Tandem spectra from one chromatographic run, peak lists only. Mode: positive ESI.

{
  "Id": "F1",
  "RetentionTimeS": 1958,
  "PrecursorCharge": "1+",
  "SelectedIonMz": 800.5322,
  "mzs": [184.087,532.573,615.530,659.635,702.683,715.500,741.638,757.614,764.707,782.615],
  "intensities": [18.3,7.4,9.6,8.2,17.3,21.8,20.2,47.6,9.8,100.0]
}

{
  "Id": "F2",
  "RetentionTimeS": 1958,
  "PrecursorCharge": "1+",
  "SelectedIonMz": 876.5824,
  "mzs": [104.107,184.073,250.203,317.273,366.320,402.311,560.275,569.651,608.735,693.471],
  "intensities": [6.6,100.0,8.1,7.3,7.4,7.1,6.7,7.6,8.6,11.6]
}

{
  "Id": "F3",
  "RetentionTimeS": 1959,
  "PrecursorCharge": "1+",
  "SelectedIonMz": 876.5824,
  "mzs": [467.463,497.557,592.530,756.570,789.535,790.484,791.456,817.594,833.637,858.552],
  "intensities": [22.1,21.8,19.2,21.6,50.4,22.6,30.9,62.1,22.9,100.0]
}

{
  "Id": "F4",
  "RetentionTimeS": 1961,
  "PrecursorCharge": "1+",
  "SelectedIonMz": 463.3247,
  "mzs": [207.992,210.017,322.285,323.292,362.294,379.263,380.236,444.336,445.300,446.303],
  "intensities": [6.5,6.2,27.9,13.3,5.6,9.0,17.4,34.4,100.0,85.0]
}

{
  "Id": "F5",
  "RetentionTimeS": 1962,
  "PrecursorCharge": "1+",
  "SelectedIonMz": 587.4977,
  "mzs": [376.312,393.298,417.304,511.329,524.445,529.204,542.625,552.060,569.418,570.438],
  "intensities": [8.1,100.0,7.3,7.2,21.5,20.9,11.9,7.0,38.9,21.9]
}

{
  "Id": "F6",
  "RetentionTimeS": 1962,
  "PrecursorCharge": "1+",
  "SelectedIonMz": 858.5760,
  "mzs": [110.021,120.966,124.999,184.073,207.998,308.123,487.220,651.533,673.515,771.488],
  "intensities": [4.2,21.9,3.2,100.0,97.2,2.8,4.3,15.0,31.3,9.4]
}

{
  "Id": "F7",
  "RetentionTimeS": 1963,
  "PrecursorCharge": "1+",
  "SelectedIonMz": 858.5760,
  "mzs": [207.873,651.538,673.553,718.519,760.684,771.531,815.497,822.681,840.565,841.514],
  "intensities": [11.0,24.5,100.0,6.9,11.9,78.2,6.4,9.1,51.9,5.0]
}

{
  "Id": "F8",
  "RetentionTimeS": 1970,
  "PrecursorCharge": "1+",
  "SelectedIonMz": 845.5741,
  "mzs": [163.111,184.072,219.174,252.061,294.108,308.123,336.191,364.185,391.232,409.242],
  "intensities": [12.8,10.3,100.0,14.6,5.5,55.0,24.2,21.9,7.0,6.5]
}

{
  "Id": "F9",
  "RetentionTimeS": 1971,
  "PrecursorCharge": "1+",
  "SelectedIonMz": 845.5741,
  "mzs": [219.149,251.942,308.029,364.110,470.170,576.332,627.565,660.601,789.496,827.535],
  "intensities": [28.3,10.0,49.6,100.0,13.7,38.7,8.2,7.9,13.1,21.7]
}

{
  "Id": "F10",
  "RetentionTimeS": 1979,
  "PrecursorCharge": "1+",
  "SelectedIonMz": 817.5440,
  "mzs": [107.050,163.111,164.115,184.073,219.174,220.177,308.121,677.473],
  "intensities": [2.1,13.3,5.2,36.4,100.0,43.1,3.0,7.3]
}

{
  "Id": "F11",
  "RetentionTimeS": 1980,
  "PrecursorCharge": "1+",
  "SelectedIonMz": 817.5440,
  "mzs": [219.146,220.169,470.328,576.342,577.319,633.596,677.495,695.529,775.607,800.602],
  "intensities": [60.0,28.9,27.8,32.8,78.9,72.8,25.0,27.4,34.3,100.0]
}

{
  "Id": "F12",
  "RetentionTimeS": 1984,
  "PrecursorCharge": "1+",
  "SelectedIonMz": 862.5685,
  "mzs": [592.284,593.319,649.382,677.614,721.635,739.661,775.622,803.580,819.503,844.623],
  "intensities": [40.1,71.2,15.2,27.7,10.5,13.9,100.0,11.0,33.3,24.4]
}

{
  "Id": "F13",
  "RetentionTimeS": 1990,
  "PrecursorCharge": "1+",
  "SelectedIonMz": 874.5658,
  "mzs": [689.682,733.524,760.600,787.502,815.522,830.771,838.703,855.794,856.585,857.448],
  "intensities": [100.0,18.8,20.0,23.9,32.2,30.0,21.6,15.9,71.9,18.6]
}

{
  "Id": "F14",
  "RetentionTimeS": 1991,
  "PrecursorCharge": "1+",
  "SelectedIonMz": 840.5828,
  "mzs": [622.342,633.725,655.592,699.583,742.675,753.629,781.638,797.644,804.545,822.570],
  "intensities": [31.1,8.7,84.4,28.2,14.7,12.0,13.5,17.1,19.9,100.0]
}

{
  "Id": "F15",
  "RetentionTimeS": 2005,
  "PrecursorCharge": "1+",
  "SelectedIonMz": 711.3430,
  "mzs": [530.717,579.535,590.964,591.643,612.847,613.664,653.343,666.393,692.789,693.648],
  "intensities": [24.7,30.9,21.8,33.5,65.5,54.7,24.5,100.0,48.1,79.2]
}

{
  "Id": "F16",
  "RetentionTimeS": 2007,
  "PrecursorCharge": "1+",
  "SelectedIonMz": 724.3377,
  "mzs": [364.328,580.627,603.682,604.647,625.582,626.629,664.388,705.619,706.581,707.585],
  "intensities": [10.9,10.0,9.6,13.1,100.0,43.7,9.4,9.6,24.0,12.0]
}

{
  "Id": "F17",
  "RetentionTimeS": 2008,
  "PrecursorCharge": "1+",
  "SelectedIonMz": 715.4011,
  "mzs": [547.215,603.277,659.340,660.345,715.403],
  "intensities": [14.1,67.4,20.5,2.0,100.0]
}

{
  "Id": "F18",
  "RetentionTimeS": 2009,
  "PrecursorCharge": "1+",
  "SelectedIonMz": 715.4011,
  "mzs": [603.278,659.333],
  "intensities": [11.9,100.0]
}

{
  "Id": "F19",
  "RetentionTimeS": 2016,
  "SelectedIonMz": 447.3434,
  "mzs": [141.107,222.038,233.060,289.150,307.313,388.745,429.314,430.267,431.168],
  "intensities": [4.1,2.0,3.2,5.9,2.2,2.1,100.0,10.0,3.7]
}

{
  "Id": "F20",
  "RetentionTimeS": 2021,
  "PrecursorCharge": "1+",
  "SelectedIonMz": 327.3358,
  "mzs": [95.085,98.984,128.953,153.070,164.921,174.992,215.069,216.988,229.103,233.036],
  "intensities": [5.3,100.0,9.1,9.1,14.8,14.8,7.8,5.5,5.3,16.4]
}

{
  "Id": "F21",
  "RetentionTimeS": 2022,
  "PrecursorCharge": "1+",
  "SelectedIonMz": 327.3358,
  "mzs": [133.124,175.033,196.981,251.048,267.271,269.171,281.225,283.258,309.224,310.237],
  "intensities": [3.7,8.6,4.2,100.0,9.0,3.0,11.6,3.6,18.9,3.1]
}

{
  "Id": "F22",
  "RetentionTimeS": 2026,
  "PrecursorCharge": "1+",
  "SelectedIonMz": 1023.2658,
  "mzs": [902.526,903.333,935.507,936.511,937.580,938.759,980.654,994.496,1000.961,1004.730],
  "intensities": [47.6,49.7,73.0,43.5,47.5,100.0,32.0,30.6,34.3,47.5]
}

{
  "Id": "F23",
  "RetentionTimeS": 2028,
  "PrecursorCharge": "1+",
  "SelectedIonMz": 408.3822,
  "mzs": [126.109,144.076,247.276,265.243,282.245,294.344,363.224,390.370,391.360,408.380],
  "intensities": [2.1,100.0,5.2,10.2,56.2,6.7,15.1,27.1,4.6,65.4]
}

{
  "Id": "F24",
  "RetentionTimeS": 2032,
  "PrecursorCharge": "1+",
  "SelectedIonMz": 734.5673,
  "mzs": [183.969,549.497,591.622,593.683,650.101,653.032,689.555,716.590,726.029,734.573],
  "intensities": [100.0,11.9,2.3,2.6,2.6,2.1,2.7,8.4,2.0,12.2]
}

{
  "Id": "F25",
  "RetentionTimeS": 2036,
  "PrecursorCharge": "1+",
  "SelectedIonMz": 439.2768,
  "mzs": [219.174,221.110,439.277],
  "intensities": [12.9,100.0,24.0]
}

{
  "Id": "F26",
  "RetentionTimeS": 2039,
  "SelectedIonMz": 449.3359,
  "mzs": [92.880,97.875,115.948,128.953,155.012,180.038,206.052,235.080,431.299,439.928],
  "intensities": [7.1,6.6,6.5,19.7,9.7,8.6,8.4,26.5,100.0,8.4]
}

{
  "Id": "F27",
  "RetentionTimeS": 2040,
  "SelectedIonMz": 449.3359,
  "mzs": [282.250,330.297,363.752,375.297,389.387,391.325,404.274,413.437,431.358,432.328],
  "intensities": [2.5,2.9,6.0,2.7,4.3,4.1,6.6,3.5,100.0,9.6]
}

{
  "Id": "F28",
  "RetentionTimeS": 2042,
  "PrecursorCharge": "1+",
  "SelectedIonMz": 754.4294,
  "mzs": [223.033,363.187,448.330,532.358,613.543,631.440,655.620,711.508,736.635,737.473],
  "intensities": [16.5,12.8,9.7,13.9,13.9,72.2,9.5,100.0,7.8,11.3]
}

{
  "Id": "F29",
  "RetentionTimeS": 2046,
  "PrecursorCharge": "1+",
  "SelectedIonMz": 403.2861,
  "mzs": [170.046,198.201,200.204,206.025,264.311,320.219,384.419,386.276],
  "intensities": [11.3,3.5,3.5,26.3,4.2,54.7,4.6,100.0]
}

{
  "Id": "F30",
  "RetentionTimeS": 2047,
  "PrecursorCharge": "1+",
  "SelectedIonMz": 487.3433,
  "mzs": [205.991,208.066,348.331,386.296,404.345,441.387,442.436,469.374,470.387,471.415],
  "intensities": [4.8,6.3,31.8,6.9,24.9,2.5,3.0,62.2,100.0,7.4]
}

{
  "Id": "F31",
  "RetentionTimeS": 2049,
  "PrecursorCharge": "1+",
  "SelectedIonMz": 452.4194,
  "mzs": [106.934,128.954,156.138,174.148,189.828,267.215,359.299,373.990,382.244,407.305],
  "intensities": [5.7,16.9,8.5,100.0,4.8,5.4,5.8,5.5,6.3,6.4]
}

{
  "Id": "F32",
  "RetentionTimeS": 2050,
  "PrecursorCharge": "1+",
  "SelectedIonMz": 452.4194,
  "mzs": [227.161,279.229,367.092,394.141,406.193,407.428,420.809,434.266,435.244,444.082],
  "intensities": [11.6,10.4,34.2,15.9,10.6,100.0,10.7,60.6,47.2,19.7]
}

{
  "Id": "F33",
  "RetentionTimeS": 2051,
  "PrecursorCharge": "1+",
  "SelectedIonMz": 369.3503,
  "mzs": [161.186,203.169,233.194,243.212,257.148,259.186,287.252,327.109,351.245,369.346],
  "intensities": [61.0,82.1,100.0,92.7,65.8,56.7,66.6,68.6,61.2,97.9]
}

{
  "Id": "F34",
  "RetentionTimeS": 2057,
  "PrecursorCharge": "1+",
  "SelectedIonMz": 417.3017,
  "mzs": [170.080,206.030,212.193,214.259,278.278,305.364,334.235,372.315,400.319,401.235],
  "intensities": [8.9,24.0,4.0,2.7,5.1,2.1,47.0,2.1,100.0,3.1]
}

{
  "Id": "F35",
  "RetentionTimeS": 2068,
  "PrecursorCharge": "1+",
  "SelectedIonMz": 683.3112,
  "mzs": [399.282,563.516,577.658,585.353,611.631,622.402,638.275,665.252,666.326,673.979],
  "intensities": [3.9,4.7,4.4,4.2,4.7,4.4,22.3,10.3,100.0,4.4]
}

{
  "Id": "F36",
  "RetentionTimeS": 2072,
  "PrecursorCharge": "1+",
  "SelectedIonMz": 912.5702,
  "mzs": [124.937,176.992,198.974,373.211,385.273,509.203,510.206,527.213,528.217,584.242],
  "intensities": [10.7,11.0,5.9,8.5,16.4,95.4,100.0,52.6,50.4,8.6]
}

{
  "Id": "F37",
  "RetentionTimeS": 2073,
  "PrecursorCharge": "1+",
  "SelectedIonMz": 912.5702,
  "mzs": [385.261,509.225,510.246,511.241,527.395,528.403,825.532,867.547,893.571,894.639],
  "intensities": [38.0,100.0,55.2,10.0,2.2,3.7,4.0,3.0,2.7,3.0]
}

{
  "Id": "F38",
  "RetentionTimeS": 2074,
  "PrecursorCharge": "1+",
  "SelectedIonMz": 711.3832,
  "mzs": [325.874,612.648,613.565,641.122,653.400,666.369,667.750,675.487,692.883,693.607],
  "intensities": [41.7,44.9,39.5,35.9,100.0,56.2,31.1,29.6,40.7,45.6]
}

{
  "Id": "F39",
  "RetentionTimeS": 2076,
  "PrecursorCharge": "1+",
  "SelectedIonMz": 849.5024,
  "mzs": [263.190,385.364,465.293,695.545,733.655,775.582,786.523,791.113,831.664,832.830],
  "intensities": [14.8,100.0,30.0,22.4,14.2,25.0,16.1,21.1,58.4,19.2]
}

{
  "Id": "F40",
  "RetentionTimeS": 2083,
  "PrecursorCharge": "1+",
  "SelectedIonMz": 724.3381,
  "mzs": [580.637,583.423,600.690,603.761,604.802,625.542,626.638,681.454,706.516,707.612],
  "intensities": [6.6,11.9,8.1,8.2,11.8,100.0,31.6,7.0,23.3,5.7]
}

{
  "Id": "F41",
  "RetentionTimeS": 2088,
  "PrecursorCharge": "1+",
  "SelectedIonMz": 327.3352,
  "mzs": [98.984,128.953,139.050,153.070,164.920,165.930,174.992,215.068,233.036,251.047],
  "intensities": [100.0,5.0,4.6,11.1,7.3,4.8,15.4,5.8,18.1,9.5]
}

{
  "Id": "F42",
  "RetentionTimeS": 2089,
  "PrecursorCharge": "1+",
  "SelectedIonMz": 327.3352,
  "mzs": [175.058,209.114,228.192,251.032,267.004,268.300,269.179,281.207,309.311,310.187],
  "intensities": [7.5,2.9,3.4,100.0,12.0,3.4,5.0,13.8,13.0,6.1]
}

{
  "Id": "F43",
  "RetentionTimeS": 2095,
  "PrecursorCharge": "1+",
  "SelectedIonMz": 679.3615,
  "mzs": [423.334,512.937,593.786,594.412,605.454,606.355,615.887,621.450,661.410,662.525],
  "intensities": [8.3,6.3,7.0,8.5,9.2,17.7,6.4,15.9,100.0,28.1]
}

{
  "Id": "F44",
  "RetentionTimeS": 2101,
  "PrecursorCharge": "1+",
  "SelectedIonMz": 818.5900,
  "mzs": [465.262,633.636,677.550,718.447,759.488,760.301,775.502,782.744,800.717,801.707],
  "intensities": [6.2,46.1,11.5,6.6,100.0,12.1,16.9,5.5,31.7,12.8]
}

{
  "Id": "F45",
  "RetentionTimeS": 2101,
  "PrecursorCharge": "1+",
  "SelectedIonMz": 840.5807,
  "mzs": [120.966,184.073,207.997,341.303,366.246,614.462,633.577,655.564,674.690,699.519],
  "intensities": [10.8,100.0,63.4,18.5,3.9,3.4,13.5,15.8,3.3,6.2]
}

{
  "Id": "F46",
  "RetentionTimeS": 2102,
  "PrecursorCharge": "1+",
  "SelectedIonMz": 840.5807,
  "mzs": [207.986,633.733,655.610,699.652,720.517,753.631,781.584,797.547,804.693,822.609],
  "intensities": [10.7,18.2,67.3,20.0,14.4,16.5,21.5,13.5,19.9,100.0]
}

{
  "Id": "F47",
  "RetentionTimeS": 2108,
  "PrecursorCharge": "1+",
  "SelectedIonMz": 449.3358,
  "mzs": [207.006,285.060,367.261,377.457,388.948,413.438,417.211,419.348,431.256,432.282],
  "intensities": [7.1,7.6,7.8,9.6,33.3,7.8,10.8,10.5,100.0,40.7]
}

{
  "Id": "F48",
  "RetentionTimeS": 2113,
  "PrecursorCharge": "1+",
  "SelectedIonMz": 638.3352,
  "mzs": [269.257,351.297,577.460,581.245,582.270,582.930,620.538,638.342],
  "intensities": [2.0,2.5,2.3,7.8,100.0,8.4,3.4,35.0]
}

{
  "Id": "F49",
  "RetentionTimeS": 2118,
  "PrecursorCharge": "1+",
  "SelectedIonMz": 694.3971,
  "mzs": [353.349,551.598,558.142,579.490,580.639,621.407,637.318,638.445,676.478,677.531],
  "intensities": [16.8,100.0,16.9,36.5,11.7,52.4,34.6,23.3,36.1,11.8]
}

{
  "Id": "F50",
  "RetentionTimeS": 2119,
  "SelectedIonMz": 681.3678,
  "mzs": [299.073,323.179,561.778,565.340,583.426,618.439,621.301,622.392,637.413,663.573],
  "intensities": [12.5,13.2,13.3,17.9,49.7,19.8,46.3,100.0,13.4,50.2]
}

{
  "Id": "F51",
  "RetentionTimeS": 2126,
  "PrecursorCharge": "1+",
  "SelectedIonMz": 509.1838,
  "mzs": [223.030,279.117,397.068,453.105,453.738],
  "intensities": [12.9,8.7,4.8,100.0,3.7]
}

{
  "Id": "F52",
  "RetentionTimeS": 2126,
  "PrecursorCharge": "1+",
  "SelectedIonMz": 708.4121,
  "mzs": [528.592,567.616,622.350,623.187,653.252,689.942],
  "intensities": [13.8,62.8,21.8,13.6,6.9,100.0]
}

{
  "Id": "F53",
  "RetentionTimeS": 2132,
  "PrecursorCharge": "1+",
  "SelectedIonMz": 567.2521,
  "mzs": [272.205,273.170,335.235,336.299,337.208,377.099,378.146,510.195,511.214,567.260],
  "intensities": [6.0,4.5,6.0,7.0,11.1,4.2,9.5,17.2,100.0,44.0]
}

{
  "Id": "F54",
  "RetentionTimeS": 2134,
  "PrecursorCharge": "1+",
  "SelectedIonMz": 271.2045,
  "mzs": [71.095,145.085,151.114,159.155,199.100,215.132,243.257,253.244],
  "intensities": [4.1,17.3,5.9,59.4,6.9,100.0,6.4,7.9]
}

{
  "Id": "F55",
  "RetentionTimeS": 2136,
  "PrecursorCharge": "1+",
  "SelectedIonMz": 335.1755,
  "mzs": [213.223,215.154,223.030,243.194,269.201,271.242,277.243,279.111,281.145,335.176],
  "intensities": [8.3,10.3,19.2,51.4,3.7,47.7,12.2,100.0,7.9,80.2]
}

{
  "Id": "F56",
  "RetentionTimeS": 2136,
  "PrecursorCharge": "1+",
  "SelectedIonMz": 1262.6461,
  "mzs": [860.352,890.455,951.867,1095.627,1126.708,1177.392,1245.063],
  "intensities": [11.3,6.5,100.0,13.0,7.7,18.9,5.4]
}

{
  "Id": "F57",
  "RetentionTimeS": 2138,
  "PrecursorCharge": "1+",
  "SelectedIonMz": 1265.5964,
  "mzs": [468.540,643.326,644.315,645.402,1243.198,1247.866],
  "intensities": [3.8,41.1,100.0,40.5,4.5,2.7]
}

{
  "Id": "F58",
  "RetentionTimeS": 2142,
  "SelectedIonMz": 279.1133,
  "mzs": [135.041,148.939,193.183,195.077,197.012,215.141,223.041,227.169,237.191],
  "intensities": [3.2,6.3,4.0,7.2,8.1,7.2,100.0,9.0,17.6]
}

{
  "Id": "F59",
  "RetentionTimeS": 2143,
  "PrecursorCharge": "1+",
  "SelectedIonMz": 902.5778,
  "mzs": [510.243,574.452,618.236,619.541,773.769,815.478,816.590,844.282,884.871,885.518],
  "intensities": [7.7,11.3,9.4,7.9,10.8,100.0,32.6,6.4,5.6,8.4]
}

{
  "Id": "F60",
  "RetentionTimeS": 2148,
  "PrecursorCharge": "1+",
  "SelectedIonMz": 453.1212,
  "mzs": [223.007,241.026,279.061,397.054],
  "intensities": [25.7,2.9,7.5,100.0]
}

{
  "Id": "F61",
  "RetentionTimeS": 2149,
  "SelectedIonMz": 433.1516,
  "mzs": [215.086,223.102,245.023,279.059,320.994,377.077],
  "intensities": [10.0,9.6,15.7,31.4,29.9,100.0]
}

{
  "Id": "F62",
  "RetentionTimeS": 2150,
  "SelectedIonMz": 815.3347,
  "mzs": [462.258,465.271,497.444,531.300,558.497,596.251,755.670,796.586,797.552,806.401],
  "intensities": [37.9,70.5,22.2,19.3,23.7,19.4,51.6,100.0,55.5,23.7]
}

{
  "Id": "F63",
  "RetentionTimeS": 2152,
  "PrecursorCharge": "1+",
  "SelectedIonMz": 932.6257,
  "mzs": [620.874,621.539,627.657,719.525,799.861,816.611,845.566,869.909,902.426,914.659],
  "intensities": [74.0,100.0,35.3,20.6,26.9,19.0,49.5,24.2,51.4,74.4]
}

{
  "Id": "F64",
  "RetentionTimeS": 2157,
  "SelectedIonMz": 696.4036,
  "mzs": [222.111,305.193,418.119,611.705,636.151,652.082,653.191,667.029,678.797,686.891],
  "intensities": [22.0,45.8,23.5,42.6,30.8,36.4,52.9,52.1,100.0,45.1]
}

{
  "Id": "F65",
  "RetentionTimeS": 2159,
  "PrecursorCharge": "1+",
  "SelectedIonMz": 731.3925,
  "mzs": [391.300,513.504,573.366,616.908,668.901,671.975,673.059,675.110,688.652,713.462],
  "intensities": [54.2,58.7,60.5,78.0,67.6,58.4,58.2,100.0,81.3,67.1]
}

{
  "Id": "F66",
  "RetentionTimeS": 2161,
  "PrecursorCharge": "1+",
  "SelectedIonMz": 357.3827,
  "mzs": [115.044,212.816,244.247,245.246,255.145,259.278,269.080,273.204,312.138,339.295],
  "intensities": [82.2,35.6,41.9,100.0,28.6,25.3,65.5,52.0,76.9,44.5]
}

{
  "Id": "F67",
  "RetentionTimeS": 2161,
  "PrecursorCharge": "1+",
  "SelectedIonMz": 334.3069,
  "mzs": [89.032,115.019,215.133,224.891,246.123,249.057,274.144,289.995,300.359],
  "intensities": [34.0,21.5,27.4,60.8,34.6,20.7,100.0,53.9,93.6]
}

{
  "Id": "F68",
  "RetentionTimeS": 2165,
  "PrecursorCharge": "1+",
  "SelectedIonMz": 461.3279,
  "mzs": [205.974,208.023,266.275,322.285,360.262,378.251,408.405,443.327,444.288,445.275],
  "intensities": [5.2,6.7,2.6,33.7,10.0,24.5,2.1,79.5,100.0,4.0]
}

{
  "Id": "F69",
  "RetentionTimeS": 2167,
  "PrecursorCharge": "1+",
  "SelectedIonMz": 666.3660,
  "mzs": [215.143,223.051,271.205,279.114,335.176,433.153,453.122,509.185,565.246,621.310],
  "intensities": [3.2,4.1,7.3,9.5,10.4,6.4,7.5,40.8,13.1,100.0]
}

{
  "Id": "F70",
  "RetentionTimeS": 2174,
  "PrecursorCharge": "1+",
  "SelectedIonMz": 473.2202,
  "mzs": [361.194,417.181,418.191,428.164,455.324,456.346],
  "intensities": [3.2,100.0,2.1,5.2,54.2,3.8]
}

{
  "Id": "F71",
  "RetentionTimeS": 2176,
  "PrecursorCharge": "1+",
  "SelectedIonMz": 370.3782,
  "mzs": [195.112,285.038,307.309,310.376,311.360,325.280,328.122,329.053,352.282,353.211],
  "intensities": [14.3,9.4,14.8,9.3,17.1,26.2,21.5,33.3,100.0,29.3]
}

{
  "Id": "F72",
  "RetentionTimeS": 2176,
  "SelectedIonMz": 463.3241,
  "mzs": [208.070,322.310,323.313,362.242,379.258,380.252,444.322,445.312,446.300,463.327],
  "intensities": [29.4,57.5,21.0,15.8,33.0,100.0,14.0,63.5,70.1,46.2]
}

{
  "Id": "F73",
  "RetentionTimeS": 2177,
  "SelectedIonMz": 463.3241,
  "mzs": [208.023,322.244,323.275,362.237,380.257,444.405,445.308,446.299,447.286,463.330],
  "intensities": [7.8,37.5,8.7,9.4,28.5,14.1,95.8,100.0,8.4,56.8]
}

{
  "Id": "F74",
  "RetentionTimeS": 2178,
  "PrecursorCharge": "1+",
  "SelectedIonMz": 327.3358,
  "mzs": [95.086,98.984,133.085,153.070,164.920,174.992,215.071,229.102,233.035,251.047],
  "intensities": [6.5,100.0,6.5,15.5,11.2,14.3,6.0,7.2,19.4,10.8]
}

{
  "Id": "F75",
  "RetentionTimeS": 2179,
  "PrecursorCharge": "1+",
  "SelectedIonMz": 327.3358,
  "mzs": [175.075,245.089,250.959,253.296,268.147,271.048,281.274,282.272,309.246,310.316],
  "intensities": [5.6,4.6,100.0,6.2,3.9,4.4,16.4,6.0,20.3,4.6]
}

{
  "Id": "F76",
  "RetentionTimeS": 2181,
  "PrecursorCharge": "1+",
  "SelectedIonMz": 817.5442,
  "mzs": [219.135,533.415,576.336,632.265,651.148,676.817,688.395,731.848,799.760,800.464],
  "intensities": [4.7,2.3,66.1,100.0,2.8,3.3,17.3,2.4,11.6,3.1]
}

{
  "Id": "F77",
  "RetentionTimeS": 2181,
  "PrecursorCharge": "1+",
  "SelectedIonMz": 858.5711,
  "mzs": [95.086,110.021,120.966,184.073,207.998,384.198,651.535,673.515,771.487,776.502],
  "intensities": [2.5,3.7,17.9,27.2,100.0,2.6,14.7,31.3,7.3,2.2]
}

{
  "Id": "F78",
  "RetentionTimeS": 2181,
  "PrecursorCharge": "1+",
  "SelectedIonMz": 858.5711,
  "mzs": [207.841,402.289,509.277,651.634,662.484,673.568,760.575,771.500,822.773,840.663],
  "intensities": [9.6,3.8,2.8,17.2,2.7,100.0,15.7,57.1,5.6,7.7]
}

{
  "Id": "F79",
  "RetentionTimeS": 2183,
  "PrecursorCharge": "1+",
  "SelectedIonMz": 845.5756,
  "mzs": [576.345,632.280,660.976,673.493,688.379,721.574,786.554,802.453,827.625,828.566],
  "intensities": [100.0,78.2,7.9,7.9,11.7,8.5,11.0,7.7,19.2,6.4]
}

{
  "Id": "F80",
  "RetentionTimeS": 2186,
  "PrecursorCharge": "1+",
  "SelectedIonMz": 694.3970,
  "mzs": [353.180,389.239,396.332,406.302,437.120,466.364,636.404,649.623,650.540,676.648],
  "intensities": [45.4,30.9,31.7,37.0,100.0,29.5,38.6,75.9,82.2,50.4]
}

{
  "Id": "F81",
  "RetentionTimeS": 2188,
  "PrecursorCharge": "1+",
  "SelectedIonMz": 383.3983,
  "mzs": [143.120,163.069,205.248,247.173,271.322,311.368,313.098,323.150,347.161,365.290],
  "intensities": [15.3,32.8,12.9,17.3,34.4,15.1,21.2,24.9,16.8,100.0]
}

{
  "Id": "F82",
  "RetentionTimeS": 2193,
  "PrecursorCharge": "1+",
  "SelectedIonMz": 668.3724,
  "mzs": [622.269,623.328,624.167],
  "intensities": [11.9,100.0,3.9]
}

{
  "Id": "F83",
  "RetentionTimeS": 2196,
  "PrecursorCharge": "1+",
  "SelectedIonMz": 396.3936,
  "mzs": [92.017,101.059,118.876,118.882,132.132,140.038,148.027,159.080,223.051,241.062],
  "intensities": [6.5,8.4,4.9,5.3,6.3,8.0,5.9,11.3,100.0,35.7]
}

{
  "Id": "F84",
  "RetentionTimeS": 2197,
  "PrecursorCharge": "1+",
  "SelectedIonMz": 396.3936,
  "mzs": [192.017,223.160,238.967,265.222,298.284,304.132,311.023,319.888,335.992,378.468],
  "intensities": [46.2,47.3,60.0,37.7,46.1,38.5,38.6,29.8,64.4,100.0]
}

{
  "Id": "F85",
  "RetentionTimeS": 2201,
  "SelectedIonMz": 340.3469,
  "mzs": [228.194,242.238,256.256,270.282,284.349,303.259,304.302,305.301,322.354,323.322],
  "intensities": [2.3,3.1,2.8,3.5,2.9,2.9,2.3,50.9,4.3,100.0]
}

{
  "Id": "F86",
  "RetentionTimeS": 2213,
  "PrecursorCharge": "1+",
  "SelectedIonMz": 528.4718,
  "mzs": [443.309,465.463,470.485,471.271,482.289,483.376,492.370,510.457,511.436,520.047],
  "intensities": [28.4,44.4,35.8,10.6,15.3,44.9,11.7,66.2,100.0,10.6]
}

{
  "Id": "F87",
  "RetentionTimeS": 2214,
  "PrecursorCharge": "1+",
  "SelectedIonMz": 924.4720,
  "mzs": [124.937,142.948,509.203,735.494,837.442],
  "intensities": [14.8,10.3,100.0,3.9,30.8]
}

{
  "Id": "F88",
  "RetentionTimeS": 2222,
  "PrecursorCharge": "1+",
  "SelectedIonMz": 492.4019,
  "mzs": [141.109,149.029,270.174,391.741,429.279,432.305,447.429,474.467,475.366,484.826],
  "intensities": [2.4,3.0,89.0,2.4,2.4,2.3,100.0,19.1,4.8,3.2]
}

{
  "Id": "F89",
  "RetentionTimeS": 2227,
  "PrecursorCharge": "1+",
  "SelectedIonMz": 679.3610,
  "mzs": [351.253,432.451,436.001,494.435,562.260,615.303,634.479,635.603,661.488,662.561],
  "intensities": [38.0,35.0,30.9,35.2,44.7,33.4,29.5,42.5,100.0,49.4]
}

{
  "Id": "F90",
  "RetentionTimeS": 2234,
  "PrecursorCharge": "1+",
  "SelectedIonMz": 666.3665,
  "mzs": [215.143,223.052,271.205,279.114,335.177,433.153,453.122,509.185,565.247,621.310],
  "intensities": [2.9,5.0,7.6,9.8,9.9,6.8,8.1,40.9,12.8,100.0]
}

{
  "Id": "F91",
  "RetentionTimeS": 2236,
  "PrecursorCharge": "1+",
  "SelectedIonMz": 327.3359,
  "mzs": [98.984,104.993,153.070,164.920,174.992,229.104,233.036,251.047,287.708,288.810],
  "intensities": [100.0,3.8,15.1,5.6,17.4,4.3,14.6,7.7,3.4,3.2]
}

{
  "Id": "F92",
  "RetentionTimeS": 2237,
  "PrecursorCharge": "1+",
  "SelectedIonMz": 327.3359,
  "mzs": [133.080,137.066,175.051,183.171,227.152,251.001,263.144,281.273,282.196,309.259],
  "intensities": [2.8,3.2,6.2,3.1,2.9,100.0,2.8,19.1,4.9,11.1]
}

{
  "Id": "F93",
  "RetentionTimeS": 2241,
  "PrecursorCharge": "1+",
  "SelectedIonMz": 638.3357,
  "mzs": [106.030,393.086,394.089,431.174,432.178,508.683,525.178,526.182,581.237,582.245],
  "intensities": [4.4,7.4,10.8,10.6,21.6,3.6,7.6,23.2,11.8,100.0]
}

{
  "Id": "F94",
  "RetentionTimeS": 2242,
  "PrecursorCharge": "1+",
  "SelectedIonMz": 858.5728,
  "mzs": [120.966,184.073,207.998,509.203,531.184,549.201,651.533,673.514,760.429,771.488],
  "intensities": [20.6,13.5,100.0,24.4,4.2,4.9,15.9,32.6,3.9,5.2]
}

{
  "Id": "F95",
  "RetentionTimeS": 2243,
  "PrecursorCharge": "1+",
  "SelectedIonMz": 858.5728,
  "mzs": [207.972,509.234,651.647,673.516,691.659,718.661,760.620,771.584,799.525,840.549],
  "intensities": [15.6,19.1,24.6,100.0,6.3,5.3,19.9,72.9,6.4,6.2]
}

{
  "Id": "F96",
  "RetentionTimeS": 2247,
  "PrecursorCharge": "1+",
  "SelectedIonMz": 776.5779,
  "mzs": [184.005,534.667,678.502,726.187,758.665,759.518],
  "intensities": [13.5,2.2,8.2,2.2,100.0,2.7]
}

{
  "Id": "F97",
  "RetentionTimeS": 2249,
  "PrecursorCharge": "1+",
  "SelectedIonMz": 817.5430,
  "mzs": [341.311,457.304,481.342,515.590,576.372,632.460,676.483,719.519,748.170,799.574],
  "intensities": [18.4,64.0,100.0,19.3,18.7,29.4,58.2,33.6,22.1,52.8]
}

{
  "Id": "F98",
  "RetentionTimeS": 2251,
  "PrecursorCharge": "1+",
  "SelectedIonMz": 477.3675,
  "mzs": [238.245,301.247,388.475,395.354,405.362,419.151,432.404,445.940,459.185,460.299],
  "intensities": [5.9,5.9,7.1,6.3,6.7,11.1,7.2,9.3,100.0,22.5]
}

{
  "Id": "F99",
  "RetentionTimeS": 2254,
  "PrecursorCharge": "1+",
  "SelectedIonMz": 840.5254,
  "mzs": [341.292,606.427,622.479,655.620,681.606,699.603,742.635,779.596,804.589,822.556],
  "intensities": [21.6,41.0,8.6,18.6,10.3,23.6,8.9,15.8,11.4,100.0]
}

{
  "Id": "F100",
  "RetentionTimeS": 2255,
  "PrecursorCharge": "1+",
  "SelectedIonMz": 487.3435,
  "mzs": [206.116,208.032,348.280,349.297,386.330,404.253,469.322,470.290,471.390,487.339],
  "intensities": [3.9,7.9,31.3,2.9,8.3,26.6,74.7,100.0,7.9,50.3]
}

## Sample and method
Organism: Mus musculus
Mass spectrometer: LTQ Orbitrap Velos
Preparation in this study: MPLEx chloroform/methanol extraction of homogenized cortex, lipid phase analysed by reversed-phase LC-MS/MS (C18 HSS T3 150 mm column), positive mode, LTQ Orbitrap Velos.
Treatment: mock (PBS)
Material: brain cortex
Extract: MPLEx chloroform/methanol, lipid phase
Strain: C57BL/6J
Method: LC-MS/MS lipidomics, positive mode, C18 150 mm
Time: 2 days
Data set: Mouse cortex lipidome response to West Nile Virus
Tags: omics, lipidomics, WNV
